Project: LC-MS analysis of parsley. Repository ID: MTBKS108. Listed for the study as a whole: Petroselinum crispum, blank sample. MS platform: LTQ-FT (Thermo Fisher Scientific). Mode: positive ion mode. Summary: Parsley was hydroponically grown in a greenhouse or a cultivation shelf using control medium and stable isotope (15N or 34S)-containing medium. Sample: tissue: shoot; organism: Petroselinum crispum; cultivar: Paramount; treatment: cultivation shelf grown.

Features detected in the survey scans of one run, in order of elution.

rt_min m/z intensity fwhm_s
71.22 691.053 7.3e4 25
71.22 614.270 4.7e4 45
71.22 243.052 4.7e4 9
71.25 232.037 3.9e4 25
71.28 789.800 4.0e4 15
71.31 258.076 1.0e5 20
71.34 202.025 5.1e4 18
71.34 614.261 5.1e4 19
71.34 552.841 4.6e4 9
71.38 243.052 1.2e5 11
71.38 202.026 1.1e5 9
71.38 614.277 1.0e5 22
71.38 691.067 9.0e4 15
71.38 502.597 5.9e4 10
71.38 613.691 3.9e4 37
71.40 614.289 1.2e5 13
71.40 962.246 8.0e4 38
71.40 967.418 7.4e4 44
71.40 1120.614 6.4e4 41
71.40 1124.114 5.9e4 44
71.40 1127.635 5.2e4 33
71.40 1122.361 4.8e4 33
71.40 921.420 3.9e4 44
71.40 394.905 3.9e4 17
71.40 1125.871 3.8e4 33
71.43 552.863 1.0e5 16
71.43 843.097 8.4e4 41
71.43 964.825 8.3e4 44
71.43 561.197 7.1e4 37
71.43 502.604 6.9e4 5
71.43 959.681 5.9e4 44
71.43 467.070 5.7e4 15
71.43 675.750 5.5e4 39
71.43 673.222 5.4e4 41
71.43 481.135 5.1e4 42
71.43 518.464 4.9e4 41
71.43 563.834 4.5e4 41
71.43 847.065 4.2e4 42
71.43 483.721 3.7e4 44
71.46 517.718 8.6e4 41
71.46 519.212 8.4e4 41
71.46 750.204 7.9e4 41
71.46 614.739 7.8e4 41
71.46 516.975 7.7e4 41
71.46 562.073 7.0e4 41
71.46 748.644 6.7e4 39
71.46 560.323 6.4e4 39
71.46 747.090 6.2e4 41
71.46 610.569 4.5e4 42
71.46 518.838 4.3e4 35
71.46 839.167 4.1e4 42
71.46 1343.883 3.9e4 24
71.46 1353.994 3.7e4 35
71.46 482.101 3.7e4 38
71.49 243.053 1.4e5 15
71.49 562.952 9.0e4 41
71.49 218.052 8.6e4 24
71.49 552.872 8.6e4 22
71.49 202.025 8.4e4 7
71.49 372.543 7.4e4 20
71.49 502.612 6.3e4 16
71.49 612.647 6.2e4 41
71.49 677.021 5.6e4 44
71.49 789.813 5.2e4 14
71.49 394.911 3.7e4 16
71.52 846.070 3.9e4 42
71.52 502.619 3.9e4 16
71.55 452.065 6.9e4 24
71.58 552.878 9.2e4 13
71.58 1105.718 4.5e4 9
71.61 614.297 7.3e4 29
71.61 515.321 5.7e4 17
71.64 699.355 9.1e4 17
71.64 614.286 7.9e4 21
71.64 497.310 7.1e4 15
71.64 502.602 4.7e4 17
71.67 353.268 5.5e4 17
71.67 715.329 5.1e4 20
71.67 552.834 3.7e4 5
71.70 691.067 6.4e4 21
71.70 502.595 4.5e4 7
71.70 789.782 3.8e4 11
71.86 243.053 4.9e4 17
72.31 614.280 3.9e4 39
72.35 409.162 4.6e4 31
72.38 795.335 4.1e4 19
72.38 583.255 3.7e4 19
72.81 1011.529 6.2e4 17
72.81 955.562 4.4e4 13
72.84 990.600 1.4e5 15
72.84 973.573 1.1e5 13
72.87 525.246 1.3e5 24
72.87 509.272 1.2e5 24
72.87 995.555 1.2e5 19
72.87 789.783 4.4e4 11
72.97 255.092 6.9e4 10
72.97 253.088 6.5e4 24
73.00 614.305 1.3e5 17
73.00 691.091 1.1e5 17
73.00 789.816 7.1e4 13
73.03 677.374 1.0e5 19
73.03 694.400 5.6e4 17
73.03 739.368 4.7e4 14
73.03 460.723 4.6e4 21
73.07 552.877 1.2e5 15
73.07 502.611 1.0e5 17
73.07 929.451 1.0e5 13
73.07 502.617 8.7e4 13
73.07 460.728 5.8e4 17
73.07 394.904 5.6e4 30
73.07 425.288 5.4e4 15
73.07 751.772 5.3e4 34
73.07 368.582 5.2e4 21
73.10 612.647 1.2e5 32
73.10 677.022 1.0e5 28
73.10 748.644 9.6e4 32
73.10 1124.114 9.3e4 38
73.10 610.568 8.5e4 30
73.10 563.835 7.1e4 32
73.10 613.692 7.1e4 30
73.10 483.072 6.1e4 28
73.10 671.964 6.0e4 30
73.10 840.144 4.9e4 26
73.10 451.070 4.1e4 30
73.10 963.534 3.9e4 28
73.13 519.212 1.4e5 32
73.13 750.205 1.3e5 32
73.13 967.420 1.3e5 30
73.13 516.974 1.2e5 30
73.13 959.679 1.1e5 30
73.13 562.073 1.1e5 30
73.13 253.089 1.0e5 24
73.13 747.089 1.0e5 32
73.13 614.258 9.8e4 9
73.13 675.750 9.5e4 32
73.13 1120.613 9.3e4 36
73.13 481.135 9.3e4 30
73.13 552.831 9.2e4 11
73.13 518.464 8.9e4 28
73.13 552.843 8.5e4 20
73.13 847.067 8.0e4 28
73.13 839.165 7.4e4 34
73.13 846.071 6.8e4 30
73.13 1127.637 6.8e4 38
73.13 482.101 6.4e4 24
73.13 483.722 6.3e4 32
73.13 845.077 5.7e4 28
73.13 921.393 5.6e4 16
73.13 841.126 5.4e4 24
73.13 479.851 5.4e4 32
73.13 560.759 5.3e4 30
73.13 1125.873 5.3e4 38
73.13 502.586 4.9e4 18
73.13 520.338 4.8e4 26
73.13 564.719 4.5e4 34
73.13 562.512 4.4e4 34
73.13 480.171 4.3e4 28
73.13 561.634 3.9e4 32
73.13 1120.801 3.7e4 28
73.16 962.245 1.4e5 30
73.16 517.718 1.4e5 32
73.16 614.740 1.4e5 28
73.16 560.322 1.2e5 30
73.16 561.196 1.2e5 30
73.16 673.222 1.0e5 30
73.16 789.792 9.9e4 22
73.16 518.838 7.8e4 26
73.16 650.176 7.5e4 16
73.16 615.792 6.7e4 28
73.16 674.483 6.3e4 28
73.16 966.121 6.3e4 30
73.16 520.715 6.2e4 30
73.16 519.587 5.7e4 30
73.16 450.505 5.6e4 32
73.16 518.091 5.4e4 34
73.16 480.492 5.4e4 30
73.16 559.451 5.2e4 34
73.16 481.779 4.9e4 32
73.16 517.346 4.7e4 22
73.16 516.232 4.6e4 34
73.16 524.137 4.5e4 13
73.16 425.281 4.2e4 34
73.16 480.813 4.0e4 26
73.16 960.961 3.8e4 32
73.19 1382.081 8.3e4 14
73.19 394.897 7.3e4 12
73.19 1105.679 6.9e4 9
73.19 1348.917 6.1e4 11
73.19 460.712 6.0e4 14
73.19 1122.361 5.9e4 40
73.19 921.412 5.9e4 15
73.19 368.572 5.7e4 14
73.19 1353.997 5.0e4 28
73.19 1343.882 5.0e4 26
73.22 691.060 1.4e5 18
73.22 502.594 1.0e5 22
73.22 425.273 5.3e4 22
73.27 502.607 8.6e4 30
73.27 368.584 5.0e4 24
73.30 502.601 7.7e4 8
